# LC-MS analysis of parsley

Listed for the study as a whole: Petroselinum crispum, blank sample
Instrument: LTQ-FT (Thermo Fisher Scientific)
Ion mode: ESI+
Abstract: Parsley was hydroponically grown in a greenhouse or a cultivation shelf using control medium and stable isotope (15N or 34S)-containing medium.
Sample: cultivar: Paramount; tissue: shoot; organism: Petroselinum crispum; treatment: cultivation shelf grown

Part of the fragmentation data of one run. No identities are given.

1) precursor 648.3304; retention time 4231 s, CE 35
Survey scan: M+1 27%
> 223.0240[10]
> 315.1575[4]
> 327.1002[9]
> 331.2307[2]
> 341.1171[14]
> 342.2115[4]
> 373.1776[63]
> 374.2794[16]
> 399.2144[4]
> 400.4330[2]
> 416.2279[14]
> 417.1365[4]
> 437.3529[2]
> 444.1976[4]
> 487.3936[6]
> 502.2863[6]
> 519.2459[100]
> 520.3024[25]
> 573.3686[9]
> 574.3895[3]
> 630.5161[4]
> 631.4861[11]

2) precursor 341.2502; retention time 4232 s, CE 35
> 121.0683[3]
> 123.1544[1]
> 135.0350[3]
> 147.0314[2]
> 149.0483[2]
> 161.1507[2]
> 175.1029[1]
> 187.0767[1]
> 205.1439[2]
> 217.1473[1]
> 231.1007[2]
> 245.1780[1]
> 253.1561[1]
> 283.2223[1]
> 299.3571[2]
> 305.2676[3]
> 323.2510[100]
> 324.3082[1]

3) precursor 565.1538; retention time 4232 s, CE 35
> 271.1332[100]
> 363.3374[2]
> 383.4003[1]
> 403.1807[3]
> 412.4333[2]
> 417.4749[2]
> 421.4393[1]
> 428.7269[3]
> 433.1611[43]
> 435.3920[2]
> 451.3296[2]
> 492.5649[1]
> 496.9636[1]
> 503.3577[2]
> 504.9589[4]
> 506.5885[1]
> 518.7833[1]
> 521.5657[2]
> 528.9929[2]
> 546.4436[6]
> 547.4354[10]
> 550.3636[3]

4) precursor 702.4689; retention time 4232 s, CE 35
> 361.7429[15]
> 429.3527[19]
> 463.8102[26]
> 506.2003[23]
> 514.9191[23]
> 517.4440[30]
> 536.6320[25]
> 542.4911[15]
> 544.8297[17]
> 577.3305[17]
> 582.4635[22]
> 583.4329[17]
> 595.9399[21]
> 611.9363[14]
> 618.7130[21]
> 666.8452[52]
> 667.4495[15]
> 672.7982[45]
> 679.5310[33]
> 684.0784[100]
> 687.3853[16]
> 694.0643[76]

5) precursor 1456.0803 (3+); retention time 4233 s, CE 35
> 668.5688[13]
> 833.0889[60]
> 916.2410[64]
> 1116.4547[31]
> 1301.5006[49]
> 1411.5486[15]
> 1442.6887[100]

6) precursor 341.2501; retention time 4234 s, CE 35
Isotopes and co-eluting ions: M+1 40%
> 107.0289[1]
> 109.0280[2]
> 121.1032[3]
> 123.0977[2]
> 135.0460[4]
> 147.0514[2]
> 149.0849[2]
> 161.0669[3]
> 163.0710[1]
> 175.0694[1]
> 189.1038[1]
> 203.1329[2]
> 217.1267[2]
> 245.2664[2]
> 247.2693[4]
> 249.1618[1]
> 283.0585[1]
> 285.1111[1]
> 295.1790[1]
> 305.2738[2]
> 323.2642[100]
> 332.2330[1]

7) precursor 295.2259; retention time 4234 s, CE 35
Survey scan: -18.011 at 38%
> 121.1013[1]
> 139.0629[3]
> 143.0896[1]
> 145.0105[1]
> 151.0651[1]
> 157.0489[3]
> 167.1674[2]
> 174.9950[2]
> 179.1354[1]
> 193.0285[5]
> 197.1097[2]
> 199.1469[2]
> 211.0186[3]
> 235.1823[2]
> 237.0950[7]
> 249.1220[3]
> 253.3142[3]
> 254.0633[3]
> 259.1121[8]
> 267.1925[3]
> 277.1735[100]
> 278.0497[2]

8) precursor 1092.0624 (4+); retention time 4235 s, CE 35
> 359.5602[20]
> 413.0972[24]
> 527.2498[19]
> 720.6503[21]
> 749.3481[33]
> 767.4769[16]
> 799.5090[21]
> 813.4767[29]
> 840.6925[15]
> 847.6760[80]
> 1010.9751[44]
> 1055.8947[49]
> 1058.6768[68]
> 1073.0869[81]
> 1073.9987[26]
> 1143.0737[100]
> 1223.2316[64]
> 1270.6594[41]
> 1312.9960[17]
> 1362.3357[48]
> 1392.6947[62]
> 1457.8153[53]

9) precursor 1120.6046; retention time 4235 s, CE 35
> 741.7670[29]
> 781.7177[17]
> 782.5986[17]
> 891.9808[37]
> 946.6986[52]
> 955.4237[14]
> 972.6248[11]
> 990.1682[26]
> 1003.7913[11]
> 1016.0673[43]
> 1032.3572[78]
> 1047.1355[25]
> 1050.0945[42]
> 1058.6639[8]
> 1084.8729[22]
> 1090.6674[17]
> 1101.4739[38]
> 1102.4417[26]
> 1103.8705[32]
> 1106.7263[100]

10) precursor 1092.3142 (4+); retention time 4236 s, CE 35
> 557.3278[7]
> 724.1324[29]
> 747.3086[6]
> 770.5186[22]
> 863.4138[7]
> 898.4132[8]
> 929.5975[16]
> 943.9788[37]
> 949.7416[15]
> 957.2476[20]
> 981.7184[11]
> 1011.4590[34]
> 1064.1115[31]
> 1073.5234[69]
> 1192.1199[58]
> 1221.2004[67]
> 1362.4395[100]

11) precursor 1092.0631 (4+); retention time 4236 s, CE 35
> 367.0322[86]
> 561.4146[30]
> 578.3570[17]
> 621.5002[44]
> 645.6310[32]
> 697.3271[52]
> 762.2908[82]
> 766.0278[68]
> 767.6183[56]
> 791.3669[42]
> 835.2441[37]
> 865.6438[18]
> 911.5051[100]
> 929.6709[36]
> 936.5704[18]
> 956.3285[58]
> 977.8457[20]
> 999.8103[69]
> 1044.5833[27]
> 1055.4353[22]
> 1063.8521[18]
> 1073.6882[56]

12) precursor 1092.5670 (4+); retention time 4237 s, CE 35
> 760.6031[18]
> 899.8149[19]
> 923.5146[36]
> 938.6910[16]
> 1048.9844[16]
> 1059.1562[100]
> 1064.7513[24]
> 1154.8997[18]
> 1158.1547[18]
> 1256.8365[27]
> 1279.6389[16]
> 1313.7067[44]
> 1314.7112[21]
> 1336.3192[23]
> 1362.9020[33]
> 1392.6394[16]
> 1412.0148[17]
> 1527.8004[15]
> 1562.9919[22]
> 1573.0167[15]
> 1657.3153[16]
> 1831.4354[33]

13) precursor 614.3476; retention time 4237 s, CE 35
> 323.2861[13]
> 395.8503[18]
> 417.0794[15]
> 427.4402[13]
> 441.2394[11]
> 442.1150[12]
> 456.9286[28]
> 487.6993[14]
> 517.4280[12]
> 521.2387[15]
> 525.5839[19]
> 533.4771[11]
> 541.0728[14]
> 553.1129[54]
> 558.8580[13]
> 560.3268[18]
> 568.1755[33]
> 581.1263[74]
> 582.7635[31]
> 584.2354[15]
> 595.2480[67]
> 596.3729[100]

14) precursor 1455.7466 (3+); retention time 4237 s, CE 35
> 631.4053[32]
> 1297.0156[32]
> 1354.0759[100]
> 1455.7333[8]

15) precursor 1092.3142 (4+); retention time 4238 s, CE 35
> 438.2983[46]
> 566.4562[53]
> 762.2709[52]
> 767.6512[57]
> 769.6629[52]
> 782.4366[19]
> 815.4427[85]
> 946.2915[21]
> 957.6044[31]
> 990.7017[27]
> 1021.8999[24]
> 1028.6077[25]
> 1043.8242[39]
> 1056.6936[62]
> 1073.5995[100]
> 1077.3777[32]
> 1081.6006[14]
> 1220.9568[74]
> 1258.9445[30]
> 1313.8181[51]
> 1332.7577[37]
> 1362.5304[77]

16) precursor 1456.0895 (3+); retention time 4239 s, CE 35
> 1138.8801[100]
> 1375.2063[76]
> 1411.9275[89]
> 1413.9625[49]
> 1598.6237[56]
> 1674.9487[71]

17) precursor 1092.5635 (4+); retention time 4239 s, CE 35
> 332.4102[11]
> 365.3159[12]
> 573.3611[23]
> 743.9056[8]
> 764.5217[26]
> 854.6873[25]
> 894.6517[9]
> 930.4832[21]
> 938.6180[10]
> 1054.6364[59]
> 1075.8438[19]
> 1105.7302[24]
> 1142.9856[37]
> 1154.3873[8]
> 1223.3025[13]
> 1279.8573[14]
> 1304.4644[30]
> 1315.7246[8]
> 1362.6173[100]
> 1392.5328[9]
> 1544.2421[22]
> 1788.2946[25]

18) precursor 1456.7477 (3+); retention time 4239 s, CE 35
> 572.6746[17]
> 596.2641[18]
> 790.9221[34]
> 1121.1639[22]
> 1215.2915[42]
> 1230.7632[15]
> 1242.8308[82]
> 1248.6437[39]
> 1264.6235[59]
> 1383.9763[72]
> 1384.6816[18]
> 1406.5314[59]
> 1414.1954[60]
> 1433.2472[18]
> 1439.9851[57]
> 1492.0282[27]
> 1581.2826[29]
> 1788.3870[22]
> 1848.3324[52]
> 1930.7804[26]
> 1969.3855[100]
> 1970.6144[100]

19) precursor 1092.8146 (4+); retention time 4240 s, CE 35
> 801.5537[15]
> 963.7078[17]
> 1015.1589[18]
> 1022.1859[17]
> 1031.2461[12]
> 1048.8873[19]
> 1052.9087[11]
> 1058.9951[100]
> 1060.6758[13]
> 1065.0551[11]
> 1072.9602[17]
> 1105.1727[11]
> 1143.3390[16]
> 1167.5751[12]
> 1221.3558[30]
> 1259.1364[15]
> 1271.5975[19]
> 1313.6772[19]
> 1362.8688[66]
> 1393.7615[11]
> 1411.8876[48]
> 1573.6077[13]

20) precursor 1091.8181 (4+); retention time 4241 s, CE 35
> 621.4249[14]
> 762.0198[19]
> 805.4303[16]
> 859.7808[39]
> 902.6522[18]
> 930.3915[14]
> 1022.3643[46]
> 1055.9993[22]
> 1059.2059[14]
> 1063.0325[16]
> 1078.9309[17]
> 1080.6031[17]
> 1138.2412[24]
> 1142.9343[100]
> 1191.9241[14]
> 1215.3176[35]
> 1322.3817[14]
> 1356.4493[33]
> 1373.8497[17]
> 1392.6671[25]
> 1658.0237[24]
> 1678.9464[19]

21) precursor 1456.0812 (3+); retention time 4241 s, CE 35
> 1006.9962[11]
> 1206.4136[94]
> 1250.6328[19]
> 1340.2090[44]
> 1427.4729[52]
> 1608.5443[100]

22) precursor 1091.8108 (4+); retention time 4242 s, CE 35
> 629.8942[13]
> 768.6099[28]
> 808.5000[17]
> 825.6550[26]
> 860.7570[14]
> 877.7206[12]
> 885.8097[21]
> 888.4518[30]
> 921.5828[37]
> 929.3832[21]
> 939.5160[98]
> 959.9774[25]
> 978.9604[26]
> 1013.5814[84]
> 1017.2831[28]
> 1073.3138[100]
> 1073.9684[19]
> 1248.6003[41]

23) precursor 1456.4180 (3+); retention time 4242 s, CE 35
> 761.8495[20]
> 895.3448[12]
> 944.5829[17]
> 1051.4673[35]
> 1213.3064[20]
> 1235.5116[58]
> 1361.4989[57]
> 1374.5696[100]
> 1428.8475[13]
> 1434.1532[32]
> 1438.1844[25]
> 1438.9572[11]
> 1439.7964[8]
> 1563.9222[77]
> 1627.4415[21]
> 1657.4071[43]
> 1842.0671[26]
> 1974.7909[23]

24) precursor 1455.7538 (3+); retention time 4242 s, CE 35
> 1437.0206[100]
> 1438.4949[53]
> 1937.4659[15]

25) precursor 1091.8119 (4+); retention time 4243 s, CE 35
> 386.2883[15]
> 485.3277[13]
> 579.3557[29]
> 717.6350[30]
> 793.2099[13]
> 865.3339[27]
> 869.8999[14]
> 927.6400[33]
> 962.3889[23]
> 969.0818[89]
> 987.1470[39]
> 989.3451[26]
> 1005.7731[37]
> 1014.2363[24]
> 1055.8584[30]
> 1060.5698[20]
> 1062.6117[89]
> 1063.8445[14]
> 1073.1462[43]
> 1074.3550[47]
> 1094.4622[47]
> 1326.3274[100]

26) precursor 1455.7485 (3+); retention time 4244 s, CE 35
> 1233.6887[9]
> 1378.3257[100]
> 1427.7269[24]
> 1437.3439[34]
> 1439.4857[27]

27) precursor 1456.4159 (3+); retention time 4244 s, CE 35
> 904.6017[44]
> 939.3029[18]
> 975.1166[10]
> 1217.9341[20]
> 1253.6997[16]
> 1269.3695[8]
> 1336.2866[55]
> 1396.1172[29]
> 1438.5663[100]
> 1608.5709[20]
> 1657.3690[27]
> 1704.9716[52]

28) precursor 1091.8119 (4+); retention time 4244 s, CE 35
> 896.6614[13]
> 974.7024[14]
> 1022.3279[15]
> 1033.3394[11]
> 1059.2249[100]
> 1060.7737[22]
> 1062.9213[20]
> 1064.8705[13]
> 1068.4651[19]
> 1077.5731[19]
> 1144.0303[28]
> 1192.8733[39]
> 1221.6921[73]
> 1313.8867[34]
> 1317.3641[13]
> 1325.3341[19]
> 1337.7672[12]
> 1362.5861[66]
> 1363.5521[14]
> 1393.4316[23]
> 1400.1218[17]
> 1714.1742[14]

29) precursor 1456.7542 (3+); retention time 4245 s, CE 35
> 792.5035[47]
> 954.6816[31]
> 1051.5585[31]
> 1138.8232[100]
> 1290.7449[57]
> 1325.9215[36]
> 1335.9187[38]
> 1375.6719[82]
> 1379.1562[41]
> 1385.0920[50]
> 1393.4473[96]
> 1412.2747[55]
> 1500.2340[48]
> 1506.0410[31]
> 1565.8544[46]
> 1580.8373[68]
> 1581.5154[48]
> 1627.5883[42]
> 1676.8853[42]
> 1714.5303[70]
> 1744.2849[58]
> 1952.8254[34]

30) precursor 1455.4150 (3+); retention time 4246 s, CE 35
> 1249.6405[21]
> 1335.5468[63]
> 1343.7679[78]
> 1400.0178[29]
> 1432.5284[100]

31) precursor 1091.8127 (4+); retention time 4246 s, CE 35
> 828.5896[9]
> 1022.2804[18]
> 1033.7003[9]
> 1048.8547[8]
> 1054.5524[46]
> 1059.5166[100]
> 1070.3544[9]
> 1142.8973[16]
> 1143.5291[11]
> 1192.1816[18]
> 1193.1240[11]
> 1221.6406[34]
> 1225.7396[10]
> 1314.4381[9]
> 1336.7241[28]
> 1354.0023[9]
> 1363.3048[33]
> 1393.1469[24]
> 1406.3663[24]
> 1412.2748[14]
> 1573.4982[13]
> 1714.2228[9]

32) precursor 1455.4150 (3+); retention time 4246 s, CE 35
> 1036.2778[40]
> 1157.1492[38]
> 1184.8828[100]
> 1280.6089[82]
> 1341.0183[67]
> 1374.6208[44]
> 1375.5072[32]
> 1392.9188[76]
> 1396.3070[29]
> 1412.1874[92]
> 1414.1573[35]
> 1516.7195[35]
> 1527.8619[38]
> 1539.0868[46]
> 1581.6514[45]
> 1626.0092[25]
> 1631.0858[28]
> 1658.0040[86]
> 1693.3435[29]
> 1959.7703[60]
> 1967.9729[55]
> 1970.3746[27]

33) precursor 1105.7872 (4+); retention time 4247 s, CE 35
> 998.2065[26]
> 1061.1252[13]
> 1065.7280[13]
> 1068.1654[17]
> 1072.4731[20]
> 1073.3264[13]
> 1086.9252[25]
> 1088.5541[15]
> 1089.8606[12]
> 1216.9297[20]
> 1324.2853[33]
> 1324.9841[31]
> 1330.0767[65]
> 1330.7601[53]
> 1353.4139[13]
> 1362.2794[17]
> 1363.0247[15]
> 1368.6354[23]
> 1391.0557[21]
> 1391.8730[48]
> 1396.9230[30]
> 1397.6635[100]

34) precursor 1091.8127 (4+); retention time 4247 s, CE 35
> 903.3350[11]
> 1011.7377[10]
> 1022.4255[38]
> 1059.4597[88]
> 1060.2728[18]
> 1072.8521[19]
> 1105.9718[23]
> 1143.1248[17]
> 1143.8197[25]
> 1192.6364[31]
> 1215.7749[13]
> 1221.4194[26]
> 1222.0801[30]
> 1265.9529[9]
> 1308.3510[9]
> 1314.0610[58]
> 1337.2574[11]
> 1353.6869[11]
> 1363.3174[100]
> 1393.0370[54]
> 1393.9781[24]
> 1412.3407[64]

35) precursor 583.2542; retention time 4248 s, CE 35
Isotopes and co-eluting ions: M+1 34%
> 280.1620[8]
> 304.2501[16]
> 342.2681[6]
> 356.2614[5]
> 358.2397[4]
> 366.2738[7]
> 374.2596[5]
> 384.2432[5]
> 387.2970[5]
> 402.2551[100]
> 403.2902[16]
> 404.2316[5]
> 510.3596[7]
> 511.3939[10]
> 521.3759[7]
> 539.3727[11]
> 547.3958[4]
> 555.3930[13]
> 565.4202[22]
> 566.4070[10]
> 567.3821[5]
> 568.4097[10]

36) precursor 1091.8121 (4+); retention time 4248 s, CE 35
> 1011.3677[20]
> 1022.6801[9]
> 1048.8682[8]
> 1054.7163[7]
> 1059.4043[100]
> 1060.3702[8]
> 1068.6262[6]
> 1072.7173[15]
> 1105.7979[16]
> 1143.6301[58]
> 1192.8209[38]
> 1221.7301[28]
> 1280.0310[8]
> 1313.6158[8]
> 1314.3108[30]
> 1357.3381[8]
> 1363.1315[54]
> 1393.4967[40]
> 1412.0266[30]
> 1412.7147[18]
> 1573.4298[10]
> 1658.5892[9]

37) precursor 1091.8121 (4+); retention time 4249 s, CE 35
> 666.2615[24]
> 668.4659[27]
> 781.5974[54]
> 808.5343[59]
> 816.4608[21]
> 929.4895[37]
> 970.4788[100]
> 978.9854[69]
> 1045.3042[49]
> 1047.6151[30]
> 1072.5709[91]
> 1073.1912[56]

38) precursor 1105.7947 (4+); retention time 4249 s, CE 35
> 1039.9940[15]
> 1063.6505[15]
> 1065.7201[26]
> 1068.1954[31]
> 1072.6035[53]
> 1086.8448[16]
> 1088.0264[24]
> 1089.9209[16]
> 1277.2920[16]
> 1286.6464[24]
> 1318.6686[15]
> 1324.8979[48]
> 1330.1465[79]
> 1330.8558[41]
> 1353.4816[32]
> 1368.2101[32]
> 1385.6967[21]
> 1391.4674[61]
> 1392.1604[31]
> 1397.1416[100]
> 1397.7990[65]
> 1443.9182[16]

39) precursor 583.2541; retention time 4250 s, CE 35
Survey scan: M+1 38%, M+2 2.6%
> 280.2435[8]
> 304.1777[18]
> 342.1680[7]
> 356.1659[5]
> 358.3428[4]
> 366.2976[7]
> 374.2656[7]
> 384.1960[5]
> 402.2451[100]
> 403.2898[16]
> 404.3417[7]
> 509.4022[3]
> 510.3466[11]
> 511.3658[10]
> 521.3766[7]
> 539.3669[11]
> 547.3168[4]
> 555.3154[17]
> 565.3517[31]
> 566.4084[11]
> 567.3937[6]
> 568.3959[11]

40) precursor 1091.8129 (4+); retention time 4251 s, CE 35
> 1011.6373[7]
> 1022.5760[15]
> 1023.7017[8]
> 1049.6536[5]
> 1059.3811[100]
> 1060.4207[7]
> 1105.5184[14]
> 1143.5115[30]
> 1192.5938[15]
> 1215.3561[14]
> 1221.3564[13]
> 1222.1664[9]
> 1253.7687[5]
> 1280.4667[6]
> 1314.3497[32]
> 1325.3558[6]
> 1363.1331[47]
> 1393.8447[13]
> 1412.0371[8]
> 1573.1429[6]
> 1649.0112[5]
> 1714.6390[11]

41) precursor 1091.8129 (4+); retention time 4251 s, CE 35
> 514.5012[9]
> 641.4866[16]
> 652.5087[26]
> 701.4854[31]
> 801.1237[26]
> 811.4867[25]
> 852.2308[10]
> 921.1776[13]
> 1019.6346[60]
> 1028.2679[43]
> 1038.2065[100]
> 1047.6660[42]
> 1063.9441[17]
> 1073.2451[42]
> 1073.9380[90]
> 1074.7323[76]
> 1297.7224[39]
> 1304.9282[10]
> 1884.2034[44]

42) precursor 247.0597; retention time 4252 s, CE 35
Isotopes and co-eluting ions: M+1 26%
> 216.9669[3]
> 231.9957[100]

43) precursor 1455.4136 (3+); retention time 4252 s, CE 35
> 727.5514[33]
> 896.4243[47]
> 955.2369[35]
> 1090.6992[31]
> 1223.1906[36]
> 1314.1511[100]
> 1351.2388[48]
> 1375.9390[69]
> 1383.7528[30]
> 1386.0624[33]
> 1394.3066[64]
> 1470.6639[30]
> 1485.9005[34]
> 1525.2732[52]
> 1581.8966[63]
> 1591.0039[42]
> 1627.7887[43]
> 1646.8856[65]
> 1706.3193[47]
> 1754.5452[34]
> 1952.6515[45]
> 1969.2679[35]

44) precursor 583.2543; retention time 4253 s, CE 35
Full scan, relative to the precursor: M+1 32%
> 280.1477[9]
> 304.2282[21]
> 342.2539[5]
> 356.3568[5]
> 358.3059[5]
> 366.2704[7]
> 374.1959[6]
> 384.2513[5]
> 387.2852[4]
> 402.2714[100]
> 403.2697[14]
> 404.2403[5]
> 510.3233[8]
> 511.3708[8]
> 521.4438[7]
> 523.4239[4]
> 539.3478[13]
> 555.3249[16]
> 565.4018[22]
> 566.4056[9]
> 567.3176[5]
> 568.3326[10]

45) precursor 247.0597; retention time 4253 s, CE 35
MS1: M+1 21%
> 217.0436[3]
> 232.0138[100]
> 233.0050[1]

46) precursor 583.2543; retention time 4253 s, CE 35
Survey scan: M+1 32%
> 280.2083[11]
> 304.1668[16]
> 342.3376[6]
> 356.3391[5]
> 366.2561[7]
> 374.2627[6]
> 384.3342[6]
> 402.2470[100]
> 403.2680[44]
> 404.2847[8]
> 510.2227[12]
> 511.3855[7]
> 512.3972[4]
> 521.3188[6]
> 522.4406[4]
> 539.2908[12]
> 540.4657[6]
> 555.3775[14]
> 556.4227[6]
> 565.3329[20]
> 566.3604[13]
> 568.3763[9]

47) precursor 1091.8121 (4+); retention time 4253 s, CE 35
> 749.5744[42]
> 765.9652[32]
> 779.3640[17]
> 783.5648[20]
> 807.3168[27]
> 932.0491[36]
> 942.7047[33]
> 978.9209[23]
> 981.1530[22]
> 1007.9856[34]
> 1047.6035[45]
> 1048.3025[9]
> 1055.1449[16]
> 1069.6536[100]
> 1109.7159[27]
> 1223.7982[11]
> 1330.9091[75]
> 1818.4094[14]

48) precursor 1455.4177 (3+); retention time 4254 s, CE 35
> 1418.6194[100]
> 1437.0948[70]
> 1437.7656[95]

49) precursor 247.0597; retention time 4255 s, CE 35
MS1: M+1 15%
> 216.9066[3]
> 231.9951[100]

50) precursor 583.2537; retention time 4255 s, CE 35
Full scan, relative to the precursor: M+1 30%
> 280.1712[9]
> 304.1772[19]
> 342.2355[6]
> 358.3202[5]
> 366.1474[7]
> 374.1101[7]
> 384.2478[7]
> 387.2747[5]
> 402.2420[100]
> 403.2839[37]
> 404.3384[11]
> 510.2938[10]
> 511.3580[10]
> 521.3568[7]
> 539.3178[11]
> 540.4218[5]
> 555.3566[14]
> 556.4439[7]
> 565.3520[28]
> 566.3758[14]
> 567.4071[5]
> 568.3500[9]

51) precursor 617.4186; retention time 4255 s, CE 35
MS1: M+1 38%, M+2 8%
> 181.1142[3]
> 197.2197[3]
> 207.1204[3]
> 209.2658[3]
> 221.2056[11]
> 222.8259[3]
> 225.0764[3]
> 233.2190[3]
> 247.1987[2]
> 299.2188[2]
> 364.3784[3]
> 377.4422[3]
> 391.4236[3]
> 431.4948[2]
> 459.3797[4]
> 480.4522[4]
> 511.4815[3]
> 525.4835[100]
> 563.4944[2]
> 580.9182[2]
> 581.6190[7]
> 599.4101[49]

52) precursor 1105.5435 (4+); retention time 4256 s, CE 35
> 998.0925[15]
> 1026.4950[21]
> 1039.3717[17]
> 1060.3741[16]
> 1068.0574[24]
> 1072.4452[27]
> 1079.1326[13]
> 1088.0430[18]
> 1088.6448[15]
> 1089.6064[18]
> 1211.2288[21]
> 1280.2738[22]
> 1324.2554[24]
> 1324.9690[40]
> 1330.0172[47]
> 1330.6393[66]
> 1353.3643[17]
> 1367.5211[13]
> 1368.4637[32]
> 1391.6671[61]
> 1396.9283[45]
> 1397.5712[100]

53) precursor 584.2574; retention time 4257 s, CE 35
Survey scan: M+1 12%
> 280.2409[9]
> 304.1678[21]
> 342.0620[6]
> 343.1937[4]
> 356.3604[5]
> 366.2663[6]
> 374.2175[6]
> 384.3124[6]
> 402.2656[100]
> 403.3072[40]
> 404.2718[8]
> 510.3946[9]
> 511.3880[8]
> 521.3455[6]
> 539.3676[11]
> 540.4982[5]
> 547.3552[3]
> 555.3670[14]
> 556.3702[6]
> 565.4084[23]
> 566.3925[16]
> 568.3201[8]

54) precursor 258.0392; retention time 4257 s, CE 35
> 76.9825[8]
> 130.9610[10]
> 142.9797[12]
> 143.8898[12]
> 147.0044[8]
> 155.1719[10]
> 159.0887[5]
> 172.0576[5]
> 196.8904[18]
> 211.0497[8]
> 212.1315[9]
> 214.1161[7]
> 217.1188[56]
> 228.0552[8]
> 229.0396[16]
> 230.0665[19]
> 239.2117[95]
> 240.2054[100]
> 241.0940[8]
> 241.9311[5]
> 243.0626[8]
> 250.7676[16]

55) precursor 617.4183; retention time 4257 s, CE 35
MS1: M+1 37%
> 207.2155[3]
> 209.1416[3]
> 221.1232[14]
> 223.2054[3]
> 225.1769[7]
> 233.2113[5]
> 249.0742[3]
> 273.0519[3]
> 359.4064[3]
> 364.3533[6]
> 391.1830[5]
> 459.4783[3]
> 462.2802[3]
> 480.2974[4]
> 507.3776[4]
> 511.4763[4]
> 525.5240[100]
> 543.3985[3]
> 563.5280[3]
> 581.5393[16]
> 598.5273[4]
> 599.4527[41]

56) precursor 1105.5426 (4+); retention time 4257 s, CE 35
> 1010.5542[10]
> 1063.9415[10]
> 1068.2264[11]
> 1072.6484[41]
> 1086.8643[11]
> 1088.2972[11]
> 1090.1146[10]
> 1092.0210[14]
> 1217.1079[14]
> 1286.2393[22]
> 1324.3508[27]
> 1325.1111[25]
> 1330.2499[41]
> 1331.0005[21]
> 1352.8663[12]
> 1362.5706[9]
> 1368.1133[17]
> 1368.7769[12]
> 1386.0016[13]
> 1391.9152[50]
> 1397.0465[40]
> 1397.7758[100]

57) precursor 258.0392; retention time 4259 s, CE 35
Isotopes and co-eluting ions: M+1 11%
> 77.0463[15]
> 114.0463[6]
> 129.0080[19]
> 169.0011[11]
> 174.2208[6]
> 182.8658[12]
> 184.1745[6]
> 185.2254[8]
> 212.2146[7]
> 213.1927[10]
> 214.2368[10]
> 216.0698[9]
> 216.9997[85]
> 217.9439[10]
> 222.2676[16]
> 229.1542[20]
> 230.1641[38]
> 239.1587[91]
> 240.1601[100]
> 243.0369[12]
> 245.9770[14]
> 251.1163[53]

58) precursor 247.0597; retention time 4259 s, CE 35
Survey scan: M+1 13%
> 217.0027[3]
> 218.0828[1]
> 232.0023[100]
> 233.0455[44]

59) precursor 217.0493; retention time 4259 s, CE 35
> 160.9477[19]
> 173.0073[8]
> 185.0079[1]
> 188.9811[100]
> 189.9819[3]
> 201.9845[52]

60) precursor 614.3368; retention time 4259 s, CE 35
> 331.6846[16]
> 368.2142[23]
> 439.2818[25]
> 469.2917[23]
> 479.0873[18]
> 506.5073[28]
> 540.5328[19]
> 553.6500[30]
> 567.3204[18]
> 568.3124[43]
> 569.1826[24]
> 570.2422[37]
> 577.3477[18]
> 578.4073[20]
> 583.2198[18]
> 586.0217[21]
> 591.8666[16]
> 595.5003[77]
> 596.4071[100]
> 597.2292[28]
> 597.8361[20]
> 604.5270[21]

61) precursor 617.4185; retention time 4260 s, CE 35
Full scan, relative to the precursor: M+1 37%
> 207.1346[4]
> 209.1052[5]
> 223.2359[2]
> 225.1226[4]
> 231.0781[2]
> 233.1861[2]
> 287.1688[2]
> 299.3749[4]
> 364.4513[4]
> 365.1611[2]
> 377.3201[3]
> 391.4476[2]
> 431.5078[3]
> 459.4418[3]
> 467.4269[2]
> 480.4113[4]
> 525.4742[100]
> 543.4184[2]
> 563.4981[4]
> 581.5981[8]
> 599.4271[41]
> 608.0806[3]

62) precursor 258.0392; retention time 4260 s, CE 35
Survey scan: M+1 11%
> 77.0187[14]
> 143.9169[10]
> 144.9554[7]
> 159.0006[9]
> 161.9894[7]
> 179.0034[12]
> 188.2102[9]
> 197.0090[13]
> 198.0257[11]
> 199.0671[10]
> 212.0634[14]
> 213.2024[12]
> 216.2679[16]
> 216.9994[67]
> 229.0899[30]
> 230.2616[18]
> 239.1147[75]
> 240.1315[97]
> 241.1141[11]
> 242.9156[17]
> 249.8143[8]
> 251.0917[100]

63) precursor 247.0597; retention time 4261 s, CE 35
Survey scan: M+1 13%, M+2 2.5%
> 217.0156[3]
> 232.0509[100]
> 233.0409[22]
